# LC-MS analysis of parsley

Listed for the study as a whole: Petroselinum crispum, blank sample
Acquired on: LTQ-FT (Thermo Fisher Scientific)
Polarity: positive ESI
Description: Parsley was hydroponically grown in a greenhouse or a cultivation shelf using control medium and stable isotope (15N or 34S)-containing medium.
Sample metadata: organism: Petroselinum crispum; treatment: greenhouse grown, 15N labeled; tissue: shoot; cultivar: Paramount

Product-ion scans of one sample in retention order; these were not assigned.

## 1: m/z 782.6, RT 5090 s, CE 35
765.3 (423)
754.1 (297)
739.8 (260)
711.0 (999)
684.3 (276)
653.5 (477)
651.2 (919)
649.3 (366)
611.3 (448)
521.3 (517)
507.4 (439)
503.4 (654)
329.2 (326)
305.3 (377)

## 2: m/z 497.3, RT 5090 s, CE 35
479.4 (732)
297.2 (22)
185.1 (999)

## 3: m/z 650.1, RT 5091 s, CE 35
632.3 (150)
631.5 (999)
613.1 (121)
591.6 (136)
589.4 (206)
575.4 (173)
535.4 (141)
474.9 (129)
456.0 (123)
437.1 (166)
322.5 (104)
321.2 (106)
307.5 (112)
285.3 (127)

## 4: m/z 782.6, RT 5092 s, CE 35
765.2 (600)
751.3 (999)
737.0 (246)
694.8 (230)
683.1 (292)
681.7 (416)
641.0 (360)
577.3 (217)
563.8 (300)
559.5 (225)
503.5 (249)
391.3 (290)
367.2 (254)
247.2 (222)

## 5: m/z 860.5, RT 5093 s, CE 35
842.3 (40)
824.9 (70)
807.5 (44)
698.4 (32)
663.3 (100)
645.3 (376)
514.6 (36)
501.5 (999)
491.2 (38)
465.1 (40)
444.4 (44)
409.6 (39)
403.0 (33)
323.1 (39)

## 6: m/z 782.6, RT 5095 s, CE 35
765.4 (924)
747.8 (557)
721.5 (628)
673.2 (901)
621.3 (967)
567.4 (584)
523.3 (535)
519.5 (591)
502.5 (682)
481.2 (703)
423.5 (989)
416.4 (840)
403.1 (999)
401.2 (641)

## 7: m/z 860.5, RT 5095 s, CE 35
813.8 (26)
688.2 (28)
663.2 (70)
645.4 (251)
627.0 (51)
609.4 (54)
591.5 (25)
589.6 (41)
519.5 (57)
501.5 (999)
483.2 (76)
355.4 (25)
345.4 (26)
327.1 (52)

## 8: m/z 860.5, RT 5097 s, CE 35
826.1 (43)
824.7 (48)
814.8 (48)
724.8 (83)
706.4 (61)
663.3 (117)
645.3 (351)
627.1 (103)
592.4 (31)
558.3 (71)
501.4 (999)
391.4 (33)
325.2 (40)
307.6 (32)

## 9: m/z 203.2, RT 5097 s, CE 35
185.0 (46)
175.1 (339)
161.0 (330)
147.0 (999)
135.0 (24)
133.1 (469)
123.1 (57)
121.1 (108)
119.0 (507)
109.0 (190)
107.0 (115)
105.0 (239)
94.9 (287)
81.0 (94)

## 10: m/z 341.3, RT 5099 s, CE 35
323.2 (999)
305.2 (44)
299.3 (46)
285.3 (47)
259.2 (56)
247.2 (79)
243.2 (329)
231.2 (47)
217.2 (73)
203.0 (61)
151.1 (46)
149.1 (44)
135.1 (60)
121.0 (42)

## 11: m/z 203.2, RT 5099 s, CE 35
185.1 (43)
175.0 (295)
161.0 (281)
147.1 (999)
133.1 (434)
123.0 (78)
121.0 (137)
119.1 (410)
109.1 (183)
107.0 (109)
104.9 (234)
95.0 (268)
93.0 (21)
81.0 (74)

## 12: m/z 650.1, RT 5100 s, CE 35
631.4 (999)
617.4 (186)
605.4 (196)
603.5 (256)
601.6 (228)
593.4 (534)
591.4 (321)
589.3 (523)
461.5 (270)
409.3 (206)
323.5 (188)
319.2 (316)
282.4 (236)
221.0 (189)

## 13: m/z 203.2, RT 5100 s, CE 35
185.1 (67)
175.0 (299)
161.0 (341)
147.0 (999)
133.0 (441)
123.1 (61)
121.1 (114)
119.0 (464)
111.1 (30)
109.0 (193)
107.1 (100)
104.9 (240)
95.0 (245)
81.0 (78)

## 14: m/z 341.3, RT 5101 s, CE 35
323.2 (999)
285.2 (62)
271.3 (51)
259.1 (52)
257.2 (63)
247.2 (51)
245.2 (67)
243.1 (319)
231.2 (92)
217.1 (115)
203.1 (53)
191.2 (57)
151.0 (60)
121.0 (60)

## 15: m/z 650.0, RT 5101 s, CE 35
632.1 (232)
631.3 (999)
591.5 (215)
590.4 (261)
589.5 (190)
588.6 (258)
575.2 (193)
461.3 (260)
407.3 (160)
383.2 (166)
351.0 (237)
329.3 (218)
259.0 (177)
221.0 (195)

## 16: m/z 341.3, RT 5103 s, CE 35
323.2 (999)
299.3 (76)
285.3 (80)
259.2 (54)
257.0 (58)
247.3 (86)
245.2 (80)
243.1 (270)
231.1 (75)
217.1 (99)
191.2 (72)
189.1 (64)
151.1 (79)
135.0 (70)

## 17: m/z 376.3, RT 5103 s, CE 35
376.1 (98)
359.2 (276)
358.2 (999)
344.9 (113)
341.0 (446)
326.8 (118)
313.4 (188)
292.1 (115)
280.9 (115)
264.1 (66)
192.2 (125)
177.1 (73)
168.1 (88)
122.9 (140)

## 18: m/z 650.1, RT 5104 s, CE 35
632.3 (450)
631.4 (999)
600.0 (340)
595.3 (520)
593.6 (714)
590.7 (383)
583.2 (373)
548.5 (575)
519.4 (393)
455.3 (671)
441.9 (398)
365.4 (423)
350.4 (354)
271.1 (428)

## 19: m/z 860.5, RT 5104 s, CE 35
843.3 (216)
838.9 (134)
779.7 (190)
721.6 (92)
646.5 (434)
645.4 (193)
628.3 (180)
502.5 (999)
501.4 (504)
479.2 (138)
428.2 (127)
389.6 (102)
328.2 (124)
254.9 (98)

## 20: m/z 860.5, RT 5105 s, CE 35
815.4 (104)
801.3 (108)
787.2 (292)
664.4 (226)
646.7 (269)
645.9 (535)
639.2 (143)
606.6 (112)
502.5 (999)
501.5 (255)
408.5 (238)
403.4 (128)
325.0 (122)
269.0 (157)

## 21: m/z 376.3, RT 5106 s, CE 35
362.4 (209)
359.2 (578)
358.2 (999)
356.1 (136)
341.2 (335)
333.1 (166)
327.2 (301)
319.5 (219)
317.0 (219)
313.5 (214)
301.5 (123)
293.5 (162)
179.1 (114)
143.0 (120)

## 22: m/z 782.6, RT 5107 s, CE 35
766.4 (270)
755.4 (260)
749.1 (186)
748.4 (424)
731.2 (253)
721.3 (200)
671.9 (419)
632.1 (228)
622.2 (999)
521.3 (308)
516.4 (177)
502.4 (308)
466.3 (220)
281.2 (217)

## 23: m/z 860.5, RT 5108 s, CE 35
842.9 (225)
664.4 (211)
646.2 (247)
628.5 (228)
577.3 (167)
559.4 (179)
503.4 (188)
502.5 (999)
501.9 (679)
501.1 (492)
431.1 (182)
406.4 (197)
394.1 (186)
342.4 (158)

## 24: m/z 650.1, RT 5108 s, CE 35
632.3 (258)
631.4 (999)
591.7 (457)
586.2 (210)
575.3 (332)
572.8 (194)
441.1 (187)
383.3 (213)
319.3 (227)
271.0 (237)
251.5 (236)
231.2 (186)
221.3 (186)
208.9 (281)

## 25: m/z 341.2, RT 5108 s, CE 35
323.2 (999)
299.1 (71)
285.1 (130)
259.0 (80)
257.3 (87)
247.2 (83)
243.2 (191)
231.2 (99)
229.2 (86)
217.1 (155)
203.1 (94)
191.2 (86)
189.0 (73)
151.1 (146)

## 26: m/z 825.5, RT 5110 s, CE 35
807.6 (999)
797.3 (535)
744.4 (374)
649.4 (448)
616.9 (416)
555.0 (466)
539.5 (498)
537.5 (512)
481.4 (508)
466.4 (648)
397.3 (382)
337.5 (352)
323.1 (318)
309.5 (790)

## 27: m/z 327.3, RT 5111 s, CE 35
314.1 (37)
312.3 (39)
311.2 (999)
310.5 (99)
297.2 (66)
293.2 (77)
283.2 (79)
270.1 (50)
255.1 (143)
252.9 (282)
250.9 (147)
237.2 (46)
197.2 (37)
181.2 (39)

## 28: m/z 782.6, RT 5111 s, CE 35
764.3 (999)
718.3 (312)
715.0 (383)
652.1 (439)
593.2 (264)
571.5 (302)
564.0 (322)
536.7 (247)
520.4 (684)
502.5 (719)
466.9 (277)
358.1 (389)
311.6 (243)
255.9 (276)

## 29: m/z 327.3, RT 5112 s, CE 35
312.2 (61)
311.3 (999)
293.2 (103)
288.1 (56)
270.2 (60)
269.1 (51)
254.9 (54)
252.9 (281)
251.0 (254)
213.1 (41)
185.1 (39)
183.0 (54)
175.0 (65)
142.9 (38)

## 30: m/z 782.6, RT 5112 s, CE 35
766.3 (999)
752.3 (352)
682.3 (199)
672.4 (394)
668.6 (222)
613.6 (350)
604.4 (266)
578.7 (255)
531.0 (202)
489.3 (268)
487.3 (209)
348.2 (197)
335.1 (245)
325.1 (244)

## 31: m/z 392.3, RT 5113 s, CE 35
392.3 (105)
375.3 (431)
374.4 (691)
342.8 (130)
332.3 (143)
297.5 (136)
279.6 (198)
260.8 (107)
260.0 (118)
181.1 (103)
171.1 (123)
166.9 (285)
149.9 (602)
149.0 (999)

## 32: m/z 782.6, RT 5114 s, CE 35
766.2 (740)
755.5 (819)
726.6 (396)
717.1 (550)
708.0 (478)
651.5 (953)
638.5 (357)
622.5 (999)
525.0 (532)
523.6 (689)
521.3 (417)
515.2 (418)
508.2 (394)
405.4 (502)

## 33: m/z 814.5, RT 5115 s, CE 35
796.9 (195)
796.2 (826)
778.9 (365)
768.2 (999)
736.4 (218)
682.6 (316)
652.4 (289)
606.7 (232)
578.3 (287)
532.4 (245)
493.5 (539)
437.4 (232)
297.2 (324)
291.1 (219)

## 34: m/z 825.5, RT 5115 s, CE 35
807.5 (958)
793.3 (369)
697.4 (403)
695.4 (999)
677.6 (591)
639.4 (362)
623.2 (353)
581.6 (382)
576.8 (405)
523.6 (447)
483.1 (364)
465.6 (500)
411.0 (503)
393.0 (523)

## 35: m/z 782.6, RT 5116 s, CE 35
764.2 (999)
736.5 (355)
735.7 (428)
707.9 (373)
705.3 (374)
652.3 (386)
624.4 (827)
612.5 (376)
553.4 (514)
551.5 (845)
520.3 (820)
519.3 (358)
502.4 (746)
437.5 (434)

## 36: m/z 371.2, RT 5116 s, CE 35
355.1 (260)
353.2 (999)
352.5 (190)
324.8 (82)
313.1 (93)
311.1 (106)
297.2 (186)
283.3 (99)
255.0 (70)
221.1 (84)
219.2 (95)
177.0 (60)
133.1 (126)
122.9 (59)

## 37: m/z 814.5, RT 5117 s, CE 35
796.6 (689)
782.4 (994)
771.4 (836)
723.5 (675)
651.8 (821)
621.7 (542)
616.3 (635)
605.5 (600)
583.3 (600)
568.4 (999)
335.3 (701)
326.9 (488)
317.7 (573)
301.1 (573)

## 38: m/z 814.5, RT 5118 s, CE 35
796.5 (999)
698.6 (373)
638.7 (423)
606.4 (744)
566.3 (283)
558.1 (429)
523.4 (646)
496.4 (382)
440.6 (349)
367.4 (267)
335.3 (296)
314.4 (320)
306.1 (307)
283.2 (384)

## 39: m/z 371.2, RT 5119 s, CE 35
355.0 (160)
353.2 (999)
341.1 (67)
325.0 (77)
324.1 (54)
297.0 (60)
295.2 (50)
259.3 (57)
257.3 (61)
230.5 (50)
229.2 (102)
221.0 (54)
203.4 (53)
132.9 (100)

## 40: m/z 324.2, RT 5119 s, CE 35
268.2 (999)
212.1 (29)

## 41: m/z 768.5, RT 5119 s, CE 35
759.5 (712)
750.3 (999)
715.2 (245)
710.4 (288)
658.8 (525)
604.1 (368)
511.6 (467)
416.6 (292)
392.6 (209)
371.5 (382)
352.4 (253)
339.3 (337)
327.3 (404)
251.7 (334)

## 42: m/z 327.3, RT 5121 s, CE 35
311.2 (999)
301.2 (48)
297.4 (69)
293.2 (60)
288.1 (54)
287.1 (60)
283.2 (60)
270.5 (55)
269.0 (63)
261.0 (86)
255.0 (67)
253.0 (304)
250.9 (160)
197.0 (65)

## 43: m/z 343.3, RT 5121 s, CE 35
325.3 (999)
324.3 (68)
315.4 (37)
314.4 (58)
307.2 (99)
301.2 (31)
297.4 (31)
259.0 (33)
247.2 (33)
245.1 (141)
221.1 (68)
177.1 (63)
162.9 (29)
149.2 (27)

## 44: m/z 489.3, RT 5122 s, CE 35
471.4 (998)
459.7 (170)
453.2 (448)
444.6 (192)
431.3 (169)
403.3 (166)
401.1 (174)
357.2 (166)
343.2 (176)
329.1 (284)
327.1 (190)
295.2 (999)
253.3 (169)
203.3 (168)

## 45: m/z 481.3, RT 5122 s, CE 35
463.3 (999)
462.5 (33)
449.5 (43)
437.1 (40)
435.3 (26)
423.5 (23)
421.5 (63)
419.6 (27)
418.9 (47)
407.3 (25)
350.9 (24)
339.4 (718)
265.3 (22)
249.1 (32)

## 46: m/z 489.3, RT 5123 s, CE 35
471.2 (999)
443.0 (112)
431.4 (129)
429.6 (141)
401.3 (76)
379.5 (99)
359.3 (128)
357.5 (148)
353.1 (89)
321.1 (104)
295.3 (636)
281.1 (105)
229.0 (161)
203.3 (89)

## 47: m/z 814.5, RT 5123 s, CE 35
798.7 (404)
797.9 (506)
797.2 (723)
781.5 (778)
779.3 (601)
715.3 (432)
697.4 (590)
667.4 (503)
653.2 (999)
635.6 (694)
528.9 (535)
477.6 (476)
349.5 (484)
325.6 (473)

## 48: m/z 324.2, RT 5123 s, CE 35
268.2 (999)
212.1 (31)

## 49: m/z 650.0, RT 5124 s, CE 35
631.4 (999)
614.1 (300)
593.4 (253)
591.3 (210)
561.3 (189)
550.3 (174)
534.5 (180)
485.1 (184)
479.4 (165)
463.4 (176)
413.3 (147)
399.0 (174)
309.3 (172)
251.2 (157)

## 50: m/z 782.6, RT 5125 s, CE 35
723.1 (435)
715.9 (299)
709.3 (298)
705.6 (360)
681.2 (330)
651.3 (601)
586.2 (368)
583.2 (527)
575.5 (292)
503.5 (999)
465.2 (433)
435.2 (287)
299.1 (339)
235.2 (443)

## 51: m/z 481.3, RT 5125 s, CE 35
464.4 (23)
463.2 (999)
423.3 (67)
421.3 (26)
419.1 (61)
409.0 (40)
339.4 (743)

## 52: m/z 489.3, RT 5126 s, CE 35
471.2 (999)
453.3 (175)
445.3 (190)
431.1 (199)
405.6 (108)
401.2 (356)
397.3 (129)
371.2 (127)
347.3 (250)
295.2 (693)
267.0 (104)
263.2 (221)
253.1 (137)
239.0 (156)

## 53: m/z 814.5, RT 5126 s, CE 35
797.5 (804)
771.2 (317)
755.3 (337)
753.7 (893)
678.8 (269)
657.7 (319)
653.4 (999)
615.7 (406)
593.3 (352)
555.3 (411)
523.2 (375)
439.9 (735)
375.3 (311)
287.0 (492)

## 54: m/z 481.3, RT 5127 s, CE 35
463.2 (999)
423.3 (23)
421.3 (27)
419.1 (67)
339.3 (808)
309.2 (25)
209.1 (23)

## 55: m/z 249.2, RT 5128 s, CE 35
231.1 (21)
173.0 (107)
123.0 (999)
115.0 (37)
104.9 (454)

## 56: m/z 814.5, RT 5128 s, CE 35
797.2 (999)
780.5 (186)
771.1 (243)
757.5 (263)
715.3 (243)
702.8 (275)
683.3 (437)
667.7 (332)
634.9 (188)
585.3 (172)
551.4 (549)
523.3 (348)
291.2 (391)
287.2 (348)

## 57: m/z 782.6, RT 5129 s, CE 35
765.3 (999)
723.3 (326)
669.5 (505)
653.2 (455)
651.3 (447)
620.7 (589)
603.3 (296)
579.5 (315)
532.7 (319)
521.4 (745)
503.6 (519)
423.3 (362)
379.2 (332)
277.2 (303)

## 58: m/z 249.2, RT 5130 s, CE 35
172.9 (113)
123.0 (999)
115.0 (29)
105.0 (417)

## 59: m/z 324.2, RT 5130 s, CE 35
268.1 (999)
212.2 (33)

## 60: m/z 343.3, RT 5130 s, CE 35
325.2 (999)
314.5 (79)
307.3 (97)
287.3 (37)
269.1 (39)
263.1 (43)
255.1 (40)
245.2 (84)
244.5 (36)
221.1 (112)
191.0 (35)
177.1 (69)
163.1 (39)
149.0 (36)
